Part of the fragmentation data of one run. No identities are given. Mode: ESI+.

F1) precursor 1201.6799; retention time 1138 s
760.348	43
829.409	88
830.411	51
942.490	43
1015.545	310
1016.546	260
1017.547	193
1128.624	102
1129.629	94
1130.625	54
1201.680	999

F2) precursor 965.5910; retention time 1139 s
92.046	27
262.214	44
264.064	26
266.081	31
276.191	48
278.209	51
284.091	39
293.220	65
337.119	42
338.124	38
351.132	51
352.140	62
364.140	95
365.150	90
366.156	64
396.157	46
963.581	129
965.590	999

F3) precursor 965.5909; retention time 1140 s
262.213	41
278.210	58
279.206	37
284.091	35
293.221	43
322.210	33
350.132	53
351.136	37
364.141	86
365.149	103
366.156	76
379.160	35
382.148	55
394.145	40
396.156	59
397.161	33
963.589	98
965.593	999

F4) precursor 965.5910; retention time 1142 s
260.199	36
262.216	36
264.193	38
276.194	42
278.209	47
284.092	36
293.222	48
322.209	37
350.131	44
351.135	56
352.148	59
364.143	89
365.149	96
366.157	76
382.146	49
396.156	40
963.589	99
965.595	999

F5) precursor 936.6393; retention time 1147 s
240.232	28
311.151	40
354.207	35
356.173	73
370.190	33
384.205	145
398.220	61
467.276	26
639.398	33
653.414	72
654.415	25
667.429	25
681.447	27
722.470	114
723.475	29
750.502	42
863.585	37
936.638	999

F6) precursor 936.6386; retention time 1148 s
240.232	35
283.121	30
311.152	66
326.178	29
354.208	56
356.174	112
370.189	62
384.205	210
385.207	35
398.221	71
453.263	36
467.279	42
639.398	32
653.415	84
722.472	109
723.477	47
750.504	47
936.640	999

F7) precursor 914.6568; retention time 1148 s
240.232	171
316.181	395
330.198	275
334.193	99
344.212	724
345.216	119
358.227	271
362.224	358
376.239	133
599.406	403
600.408	106
613.422	999
614.426	296
627.438	223
628.443	101
641.452	397
642.454	126
912.962	144

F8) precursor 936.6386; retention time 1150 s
311.154	26
326.177	17
354.210	29
356.176	58
370.192	43
384.206	99
398.223	32
453.264	20
639.401	20
653.418	52
654.421	20
667.431	18
722.475	82
723.474	24
750.504	43
863.589	39
864.590	19
936.642	999

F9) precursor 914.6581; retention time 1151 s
226.216	85
240.232	156
316.183	279
330.198	370
334.194	102
344.213	732
345.215	151
348.207	148
358.230	145
362.224	294
599.408	207
600.416	85
613.423	999
614.425	342
627.438	436
628.443	98
641.455	304
912.968	263

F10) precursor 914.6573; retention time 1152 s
226.217	54
240.233	134
316.182	115
330.197	345
331.201	59
344.214	726
345.216	119
348.208	111
358.230	54
362.225	272
363.229	57
599.411	88
613.424	999
614.428	347
627.439	392
628.442	135
641.457	123
912.968	159

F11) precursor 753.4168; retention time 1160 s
101.071	43
753.417	999

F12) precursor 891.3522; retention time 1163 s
415.143	92
416.148	20
499.202	18
891.354	999

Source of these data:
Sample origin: Burkholderia
Instrument: impact
Extract: ethyl acetate
Strain: Burkholderia cenocepacia K56-2
Medium: LB
Data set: Burkholderia trimethoprim LB
Tags: Burkholderia, Trimethoprim
